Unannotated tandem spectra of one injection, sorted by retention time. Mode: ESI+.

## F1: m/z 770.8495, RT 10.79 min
135.0027/163
158.9660/1449
184.0375/134
184.0608/345
200.9475/193
226.9512/9999
227.9525/303
228.9637/313
291.8978/112
294.9348/819
327.2231/121
362.9228/1334
430.9128/656
498.8934/230

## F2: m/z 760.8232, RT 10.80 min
158.9619/2571
164.0102/902
184.0724/3811
200.9525/1865
216.9201/2964
218.9194/1944
226.9495/9999
227.9574/1049
270.9772/1080
284.9900/785
352.8929/896
354.9006/675
420.8749/902
622.4755/871

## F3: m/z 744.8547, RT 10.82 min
132.9866/770
134.9996/2178
158.9598/1742
200.9528/9999
202.9895/591
226.9505/3149
265.9640/603
269.9856/674
270.9740/5224
294.9349/847
336.9129/1568
362.9113/644
472.8869/907
474.9133/746

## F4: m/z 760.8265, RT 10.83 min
164.0063/588
184.0509/798
184.0748/3567
200.9517/1717
216.9223/3618
218.9148/1255
226.9515/9999
294.9397/583
352.8983/1880
362.9302/1161
430.9103/778
540.8822/551
608.8649/499
621.4702/478

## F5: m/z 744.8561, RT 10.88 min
135.0018/1346
158.9609/1611
184.0699/944
200.9511/9999
201.9456/812
226.9476/3374
243.9377/589
270.9194/601
270.9774/4660
271.9754/668
294.9340/914
336.9197/1900
362.9280/559
404.9142/1028

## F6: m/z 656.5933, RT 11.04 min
134.9955/544
158.9598/719
200.9513/694
216.9170/569
226.9506/1637
244.9756/489
247.1306/414
256.9489/364
270.9821/729
312.9564/349
314.9391/355
315.0028/594
476.2258/394
656.5861/9999

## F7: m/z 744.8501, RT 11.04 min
135.0043/1606
158.9588/925
200.9502/9999
216.9191/457
226.8958/530
226.9499/2956
270.9174/546
270.9744/4365
336.8957/956
336.9221/1538
404.8973/795
406.9486/723
430.9213/644
472.9070/478

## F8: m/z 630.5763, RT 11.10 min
135.0023/1283
158.9616/5131
216.9230/590
218.9224/1401
222.9857/646
226.8922/819
226.9520/9999
250.2413/638
286.9913/567
289.1369/638
294.9290/724
362.9302/1063
429.2018/583
630.5740/5976

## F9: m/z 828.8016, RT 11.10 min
146.9810/1324
158.9638/3017
184.0707/1155
200.9499/2524
216.9270/2456
218.9168/1816
226.9496/9999
270.9749/1701
286.9644/878
294.9347/1409
352.8646/870
362.9158/2009
420.8802/1163
430.9016/1662

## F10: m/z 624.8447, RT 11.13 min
158.9590/1114
200.9498/634
216.9250/1474
218.9122/1150
226.9514/3164
340.3590/612
413.9525/456
475.9727/616
477.9666/465
540.0090/1575
558.0099/516
559.0233/662
622.0286/9999
623.0341/2145

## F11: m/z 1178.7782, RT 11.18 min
158.9471/852
158.9646/1653
226.9508/5751
362.9227/5219
430.9077/9999
431.9193/2541
432.9212/976
498.9037/2688
566.8873/4682
567.8924/1129
634.8795/2956
702.8474/1806
702.8789/1806
770.8303/1741

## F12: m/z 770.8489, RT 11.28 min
158.9626/1723
184.0719/269
226.9500/9999
227.9567/244
270.9796/184
294.9391/918
362.9240/1860
364.8960/126
430.9143/638
431.9142/145
437.2033/140
498.9010/230

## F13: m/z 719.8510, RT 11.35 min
158.9643/2536
162.9999/980
175.0308/1021
176.0723/1013
176.9950/956
184.0780/716
200.9456/1516
226.8888/749
226.9516/9999
227.9512/766
243.9424/2578
244.9843/947
270.9655/742
314.9933/824

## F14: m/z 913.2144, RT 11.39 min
158.9626/1174
200.9496/1969
226.9525/4126
240.0961/731
242.0907/759
243.9427/647
270.9702/1301
301.0584/1006
358.0600/717
362.9170/1279
430.9066/1244
437.1833/801
911.2097/8878
913.2034/9999

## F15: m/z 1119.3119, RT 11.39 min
226.9523/4018
299.0609/949
300.0499/1100
355.0587/1595
359.0231/1660
362.9292/1266
371.0864/1028
374.0821/1100
429.0918/1575
430.9107/1388
431.0801/784
474.9283/1050
573.1531/942
1119.3156/9999

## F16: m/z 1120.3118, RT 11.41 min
158.9689/617
226.9477/4065
301.0595/585
336.9229/630
355.0627/1180
362.9038/581
362.9282/753
371.1027/826
373.0891/1238
429.0779/612
430.0740/857
430.9192/962
810.5850/599
1120.3188/9999

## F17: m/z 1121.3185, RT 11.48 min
226.9484/2286
270.9702/463
355.0645/1205
356.0733/899
357.0580/1093
359.0307/518
371.0994/515
374.0730/500
430.9156/652
472.9078/537
504.1135/440
1119.1670/1152
1119.3115/9999
1121.3156/9276

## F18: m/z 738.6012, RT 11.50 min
158.9645/205
200.9264/196
200.9571/218
226.9513/1755
244.9817/262
294.9406/214
430.9193/318
670.4745/622
670.6066/9999
671.4922/390
671.6104/4665
672.5172/211
672.6216/1197
674.6158/194

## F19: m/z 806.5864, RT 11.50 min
146.9831/966
158.9707/513
184.0702/1063
226.9496/1365
270.9711/473
362.9349/373
605.5521/493
620.4772/311
627.5350/536
670.6075/9999
671.6151/4296
672.6249/963
673.6255/348
751.5114/439

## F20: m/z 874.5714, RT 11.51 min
146.9788/908
158.9629/5995
159.9703/660
200.9451/615
226.9501/9999
227.9559/531
294.9337/586
430.9192/710
625.5136/581
627.5319/665
670.6024/2302
671.5786/1032
751.5309/556
810.5977/1106

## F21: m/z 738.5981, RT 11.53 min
107.9597/223
135.0010/264
158.9637/549
159.9660/215
226.9529/1611
329.2384/207
362.9333/244
430.9275/218
670.3606/225
670.6114/9999
671.4862/435
671.6041/4367
672.6177/1145
673.6031/518

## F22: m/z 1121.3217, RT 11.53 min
200.9494/1171
226.9524/4513
355.0663/1378
356.0659/1056
357.0658/1623
359.0298/1068
362.8857/937
362.9213/1688
372.0983/1056
430.9241/958
498.8974/953
1117.8591/1263
1119.3137/9245
1121.3157/9999

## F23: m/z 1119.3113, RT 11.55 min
226.9525/9999
299.0538/2346
355.0658/3659
356.0745/2311
357.0593/2156
362.9287/2890
371.1002/1667
372.0890/1208
374.0737/1378
429.0854/1654
430.9174/1710
1115.8340/1802
1116.8628/1230
1119.3188/9604

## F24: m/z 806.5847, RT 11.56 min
146.9815/4555
158.9621/1437
184.0739/4231
226.9528/4411
270.9704/803
329.2448/633
627.5342/1865
670.4775/1141
670.5137/1835
670.6079/9999
671.4822/615
671.6162/5297
672.6183/1207
751.5307/809

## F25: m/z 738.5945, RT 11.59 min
158.9567/2304
226.9497/4445
243.9329/579
271.9796/703
294.9373/612
329.2526/553
466.0260/508
498.9037/638
670.4957/892
670.6086/9999
671.6111/5766
672.6041/1185
675.5626/456
691.4846/488

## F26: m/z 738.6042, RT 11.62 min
135.0039/940
158.9667/1343
226.9530/5585
270.9882/584
294.9406/584
330.1730/545
336.9270/766
362.8987/576
413.2763/727
670.6077/9999
671.6137/2519
672.5668/1153
672.6191/1445
735.5038/592

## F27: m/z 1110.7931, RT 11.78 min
226.9516/7299
294.9416/2438
299.0640/1900
359.0242/1145
362.9171/6503
406.9553/1152
430.9135/9999
498.8717/3208
566.8949/3371
634.8405/1005
634.8876/1503
702.8217/1005
702.8821/1417
770.8415/1036

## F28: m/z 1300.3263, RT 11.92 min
158.9682/1235
226.9521/4484
239.0928/1119
299.0648/2103
355.0659/1987
362.9291/1388
371.0827/1065
372.0984/2076
429.0847/1056
430.0846/1316
430.9027/1065
447.1118/1182
810.6022/1351
1300.3196/9999

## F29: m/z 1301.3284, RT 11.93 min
226.9526/1713
294.9360/590
299.0626/889
355.0668/889
356.0730/761
357.0627/695
371.1004/1094
373.1010/970
429.0676/752
430.9164/899
446.1125/785
811.6052/561
1299.3300/7228
1301.3315/9999

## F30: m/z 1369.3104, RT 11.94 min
226.9431/1472
285.0431/1488
359.0540/2014
360.0573/1661
467.1019/1750
541.1196/9999
542.1194/3728
543.1228/3610
615.1370/2092
803.1737/1435
804.1669/1629
1299.3356/1477
1300.3514/2066
1301.2960/1861

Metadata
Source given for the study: animalia
MS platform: maXis
Preparation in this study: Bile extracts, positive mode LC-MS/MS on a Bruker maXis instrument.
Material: bile
Method: positive mode LC-MS/MS, maXis
Project: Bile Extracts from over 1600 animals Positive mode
